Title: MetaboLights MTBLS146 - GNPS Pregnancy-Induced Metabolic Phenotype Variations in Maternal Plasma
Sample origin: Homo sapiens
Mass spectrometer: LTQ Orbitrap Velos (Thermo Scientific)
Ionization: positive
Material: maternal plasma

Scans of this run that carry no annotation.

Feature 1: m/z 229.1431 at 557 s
Peak m/z | 214.1697 | 213.2580 | 212.1609 | 211.1391 | 201.0938 | 200.1462 | 199.0854 | 198.2079 | 197.0712 | 193.1202 | 187.1589 | 186.1503 | 185.0969 | 183.0550 | 149.1341 | 147.0505 | 141.1334 | 129.0594 | 111.1102
I | 11 | 11 | 11 | 999 | 77 | 13 | 10 | 14 | 49 | 119 | 27 | 23 | 24 | 26 | 13 | 400 | 44 | 345 | 64

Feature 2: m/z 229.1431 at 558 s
Peak m/z | 212.2002 | 211.0860 | 201.0015 | 199.0666 | 196.9789 | 193.0914 | 187.0868 | 186.0299 | 185.0049 | 184.1374 | 183.1183 | 173.1570 | 147.0612 | 141.1750 | 129.0540 | 111.0574 | 83.0754
I | 11 | 999 | 95 | 22 | 53 | 103 | 25 | 23 | 25 | 10 | 26 | 11 | 405 | 37 | 350 | 61 | 43

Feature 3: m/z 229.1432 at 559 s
Peak m/z | 212.2613 | 211.1543 | 201.0515 | 199.0167 | 196.9985 | 193.1262 | 186.0529 | 185.0168 | 183.0291 | 173.1149 | 147.0800 | 141.1082 | 129.0600 | 111.0577 | 71.1015
I | 15 | 999 | 98 | 20 | 67 | 122 | 20 | 22 | 33 | 14 | 412 | 50 | 346 | 65 | 17

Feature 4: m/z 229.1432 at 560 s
Peak m/z | 211.1029 | 200.9161 | 199.0538 | 198.0918 | 196.9848 | 193.0498 | 187.0234 | 186.0533 | 185.1245 | 183.1055 | 173.2111 | 147.0469 | 141.0738 | 129.0579 | 111.0917 | 71.0774
I | 999 | 101 | 13 | 15 | 54 | 118 | 29 | 17 | 21 | 26 | 13 | 437 | 51 | 347 | 69 | 12

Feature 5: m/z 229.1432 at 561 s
Peak m/z | 214.2037 | 213.1740 | 212.1224 | 211.1102 | 202.0412 | 201.0314 | 198.9691 | 197.0124 | 193.1254 | 187.0347 | 186.0645 | 185.0490 | 183.1080 | 173.0842 | 147.0876 | 129.0694 | 111.0823 | 83.0935 | 71.0523
I | 12 | 11 | 11 | 999 | 12 | 88 | 20 | 66 | 133 | 28 | 19 | 30 | 25 | 11 | 420 | 364 | 66 | 39 | 13

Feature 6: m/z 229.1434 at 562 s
Peak m/z | 214.1176 | 212.0503 | 211.1479 | 201.0085 | 199.0886 | 198.1187 | 197.0349 | 193.0623 | 187.1088 | 186.0246 | 185.0795 | 184.2038 | 183.0184 | 173.1469 | 147.0714 | 141.1029 | 129.0602 | 117.0308 | 111.0699
I | 12 | 14 | 999 | 71 | 18 | 11 | 59 | 121 | 24 | 13 | 22 | 11 | 35 | 12 | 426 | 39 | 368 | 12 | 67

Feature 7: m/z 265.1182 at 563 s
Peak m/z | 247.2693 | 237.1302 | 233.0399 | 223.1001 | 221.1120 | 220.1935 | 219.1675 | 207.2431 | 147.1240 | 136.1739
I | 999 | 48 | 14 | 41 | 15 | 39 | 125 | 12 | 119 | 70

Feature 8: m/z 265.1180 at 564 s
Peak m/z | 247.2628 | 237.1188 | 233.2501 | 223.1211 | 221.1659 | 220.1963 | 219.1823 | 207.2307 | 147.1662 | 136.1756
I | 999 | 49 | 16 | 43 | 15 | 31 | 104 | 14 | 120 | 57

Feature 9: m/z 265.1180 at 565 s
Peak m/z | 247.2103 | 237.1085 | 233.1357 | 223.0671 | 221.0761 | 220.1516 | 219.1147 | 207.1956 | 205.0883 | 147.1247 | 136.1327
I | 999 | 65 | 20 | 57 | 13 | 29 | 107 | 18 | 13 | 110 | 58

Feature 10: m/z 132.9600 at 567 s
Peak m/z | 105.0897 | 101.0513 | 90.0711 | 88.9881 | 86.9907
I | 107 | 186 | 26 | 999 | 77

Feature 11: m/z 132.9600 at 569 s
Peak m/z | 119.0724 | 115.0629 | 105.0455 | 101.0038 | 89.9947 | 88.9792 | 88.0939 | 87.0026
I | 12 | 12 | 119 | 173 | 27 | 999 | 26 | 83

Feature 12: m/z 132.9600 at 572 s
Peak m/z | 119.0693 | 115.0906 | 105.0840 | 101.0388 | 91.0628 | 90.0424 | 88.9842 | 88.0933 | 87.0632 | 86.0987
I | 17 | 30 | 120 | 230 | 31 | 22 | 999 | 29 | 97 | 42

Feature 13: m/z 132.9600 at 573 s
Peak m/z | 105.1410 | 101.0449 | 91.0606 | 90.0368 | 89.0053 | 88.0773 | 87.0423
I | 117 | 203 | 11 | 20 | 999 | 51 | 75

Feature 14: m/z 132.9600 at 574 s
Peak m/z | 115.0604 | 105.0766 | 100.9989 | 97.0702 | 91.0337 | 89.9667 | 88.9445 | 88.0288 | 87.0096
I | 14 | 145 | 232 | 11 | 12 | 39 | 999 | 683 | 80

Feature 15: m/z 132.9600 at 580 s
Peak m/z | 115.0027 | 105.0743 | 101.0291 | 90.0090 | 88.9790 | 88.0192 | 87.0142 | 86.1115
I | 16 | 79 | 121 | 36 | 468 | 999 | 35 | 36

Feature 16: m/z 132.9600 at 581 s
Peak m/z | 114.9903 | 105.0722 | 101.0013 | 90.0601 | 88.9447 | 87.9937 | 87.0337
I | 16 | 103 | 175 | 38 | 607 | 999 | 42

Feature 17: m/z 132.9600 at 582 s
Peak m/z | 119.0749 | 105.0776 | 103.1299 | 101.0511 | 100.0478 | 97.0241 | 91.0867 | 90.0744 | 89.0095 | 88.0821 | 87.0457
I | 19 | 158 | 10 | 234 | 11 | 10 | 16 | 39 | 915 | 999 | 79

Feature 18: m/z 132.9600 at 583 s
Peak m/z | 115.1510 | 105.0997 | 103.1118 | 101.0348 | 97.0386 | 91.1082 | 90.0862 | 88.9878 | 88.0826 | 87.0803
I | 29 | 211 | 14 | 278 | 11 | 13 | 36 | 999 | 772 | 117

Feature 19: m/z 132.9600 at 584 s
Peak m/z | 119.0619 | 115.0846 | 105.0941 | 103.0834 | 101.0274 | 97.0958 | 90.0685 | 88.9870 | 88.0557 | 87.1027
I | 15 | 16 | 191 | 12 | 276 | 13 | 46 | 999 | 679 | 84

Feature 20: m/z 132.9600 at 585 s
Peak m/z | 119.1098 | 115.0726 | 105.1183 | 103.0875 | 101.0108 | 97.0719 | 91.0731 | 90.0452 | 88.9707 | 88.0617 | 87.0564
I | 14 | 23 | 235 | 16 | 270 | 14 | 14 | 30 | 999 | 578 | 107

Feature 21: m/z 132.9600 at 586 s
Peak m/z | 115.1387 | 105.0817 | 103.0488 | 101.0287 | 97.1319 | 91.1289 | 89.9911 | 88.9653 | 88.0594 | 87.0200
I | 22 | 217 | 20 | 290 | 13 | 14 | 34 | 999 | 467 | 102

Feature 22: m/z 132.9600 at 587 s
Peak m/z | 119.0616 | 115.1322 | 105.1207 | 103.0734 | 101.0303 | 91.0477 | 90.0277 | 88.9892 | 88.0560 | 87.0426
I | 15 | 15 | 254 | 11 | 277 | 21 | 33 | 999 | 462 | 95

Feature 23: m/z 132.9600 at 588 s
Peak m/z | 119.0115 | 115.1268 | 101.0264 | 90.0597 | 88.9917 | 88.0485 | 87.0659
I | 11 | 22 | 331 | 28 | 999 | 405 | 82

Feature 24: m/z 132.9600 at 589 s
Peak m/z | 119.1213 | 105.0930 | 101.0459 | 97.1191 | 90.0549 | 89.0101 | 88.0260 | 87.0394
I | 12 | 247 | 346 | 13 | 39 | 999 | 393 | 74

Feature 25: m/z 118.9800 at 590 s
Peak m/z | 104.9739 | 102.1003 | 91.0756 | 90.0394 | 88.9544 | 87.0374
I | 67 | 13 | 110 | 18 | 999 | 113

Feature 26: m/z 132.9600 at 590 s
Peak m/z | 119.0896 | 115.0892 | 105.1211 | 101.0283 | 89.9694 | 88.9861 | 88.0678 | 87.0202
I | 15 | 35 | 257 | 315 | 27 | 999 | 317 | 99

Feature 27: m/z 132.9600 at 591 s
Peak m/z | 115.1153 | 105.0950 | 103.0501 | 100.9988 | 91.1061 | 90.0275 | 88.9762 | 88.0220 | 87.0330
I | 16 | 237 | 10 | 336 | 24 | 26 | 999 | 234 | 85

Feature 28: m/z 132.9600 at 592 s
Peak m/z | 119.0356 | 115.1223 | 105.0923 | 101.0175 | 90.0644 | 88.9727 | 88.0563 | 87.0781
I | 10 | 18 | 297 | 312 | 41 | 999 | 251 | 94

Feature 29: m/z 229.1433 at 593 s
Peak m/z | 213.2101 | 211.1337 | 201.9889 | 201.0701 | 199.0956 | 198.1738 | 197.0909 | 193.1412 | 187.1147 | 186.1272 | 185.0463 | 183.1140 | 169.1583 | 147.0876 | 141.1832 | 129.0740 | 117.1239 | 111.1062 | 83.1080
I | 11 | 999 | 12 | 41 | 28 | 16 | 69 | 125 | 33 | 35 | 28 | 27 | 13 | 461 | 40 | 392 | 12 | 77 | 48

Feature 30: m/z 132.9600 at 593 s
Peak m/z | 115.1183 | 105.0686 | 103.0996 | 101.0067 | 97.0654 | 93.0805 | 89.9510 | 88.9780 | 88.0055 | 86.9919 | 86.1140
I | 25 | 224 | 20 | 353 | 15 | 19 | 32 | 999 | 215 | 90 | 56

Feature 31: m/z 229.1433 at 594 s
Peak m/z | 214.0324 | 212.1590 | 211.1079 | 200.9605 | 198.9523 | 197.0722 | 193.1007 | 187.0446 | 186.0800 | 185.0392 | 183.0343 | 169.0599 | 147.0820 | 141.0918 | 129.0334 | 117.1523 | 111.0683 | 88.0964
I | 11 | 14 | 999 | 44 | 18 | 51 | 120 | 35 | 16 | 28 | 34 | 11 | 444 | 52 | 366 | 12 | 65 | 23

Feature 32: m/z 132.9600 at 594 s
Peak m/z | 119.0612 | 115.0679 | 105.0870 | 103.0808 | 101.0477 | 97.0732 | 91.0679 | 90.0389 | 89.0099 | 88.0396 | 87.0605
I | 14 | 13 | 247 | 11 | 361 | 15 | 15 | 24 | 999 | 231 | 99

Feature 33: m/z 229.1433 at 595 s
Peak m/z | 214.2318 | 212.1999 | 211.1309 | 202.1286 | 201.0576 | 199.0839 | 197.0617 | 193.1414 | 187.0558 | 186.1077 | 185.0657 | 183.0124 | 173.0808 | 169.1268 | 159.1175 | 155.0807 | 147.0919 | 141.1305 | 129.0586 | 111.0874 | 88.1122
I | 18 | 10 | 999 | 10 | 68 | 21 | 62 | 123 | 34 | 17 | 34 | 27 | 17 | 21 | 10 | 13 | 434 | 40 | 365 | 76 | 18

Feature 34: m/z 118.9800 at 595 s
Peak m/z | 105.0585 | 104.1352 | 102.1257 | 92.0553 | 91.1213 | 90.0640 | 88.9780 | 87.0182
I | 46 | 18 | 12 | 11 | 106 | 48 | 999 | 147

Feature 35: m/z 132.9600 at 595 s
Peak m/z | 119.0563 | 115.0208 | 105.1085 | 103.1308 | 101.0232 | 97.1004 | 91.0664 | 90.0085 | 89.0086 | 88.0437 | 87.0431
I | 15 | 23 | 310 | 18 | 391 | 17 | 26 | 23 | 999 | 195 | 96

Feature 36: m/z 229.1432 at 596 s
Peak m/z | 214.1110 | 211.0971 | 202.0984 | 201.0378 | 199.0470 | 198.1160 | 197.0093 | 193.0997 | 187.0394 | 186.0509 | 185.1126 | 183.1277 | 173.0690 | 171.1186 | 169.0646 | 147.0390 | 141.1177 | 129.0650 | 111.0846 | 99.0165 | 88.0819 | 83.0931
I | 13 | 999 | 10 | 58 | 23 | 17 | 73 | 141 | 26 | 16 | 31 | 26 | 19 | 10 | 18 | 449 | 39 | 335 | 64 | 10 | 21 | 49

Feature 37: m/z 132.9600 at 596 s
Peak m/z | 119.0544 | 114.8567 | 105.0866 | 103.0771 | 101.0219 | 90.0341 | 89.0448 | 88.0685 | 87.0483 | 86.1198
I | 16 | 23 | 274 | 17 | 345 | 23 | 999 | 183 | 86 | 46

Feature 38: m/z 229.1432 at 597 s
Peak m/z | 214.1035 | 212.1418 | 211.1241 | 202.1211 | 201.0545 | 199.0508 | 197.0577 | 193.0840 | 187.1466 | 186.0894 | 185.0615 | 184.1239 | 183.0432 | 173.0567 | 169.1602 | 159.0737 | 155.1240 | 147.0608 | 141.1065 | 129.0934 | 117.1389 | 83.0939 | 71.0640
I | 10 | 13 | 999 | 12 | 75 | 13 | 57 | 124 | 39 | 25 | 27 | 14 | 31 | 21 | 17 | 12 | 12 | 430 | 42 | 350 | 12 | 52 | 17

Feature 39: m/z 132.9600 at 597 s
Peak m/z | 118.9828 | 115.0183 | 105.1144 | 103.1138 | 100.9993 | 97.1059 | 93.1139 | 91.0556 | 90.0242 | 88.9752 | 88.0557 | 87.0226 | 86.1072
I | 19 | 24 | 357 | 15 | 341 | 19 | 13 | 30 | 29 | 999 | 195 | 92 | 55

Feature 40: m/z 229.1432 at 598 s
Peak m/z | 211.1086 | 202.1765 | 201.0215 | 199.1045 | 197.0252 | 193.1270 | 187.0402 | 186.0571 | 185.0364 | 183.1037 | 173.0925 | 169.0988 | 147.0508 | 141.1575 | 129.0415 | 117.1138 | 111.0553 | 101.1195 | 88.1080 | 83.0651
I | 999 | 13 | 75 | 24 | 64 | 125 | 45 | 36 | 22 | 34 | 19 | 15 | 452 | 44 | 339 | 10 | 57 | 27 | 15 | 47
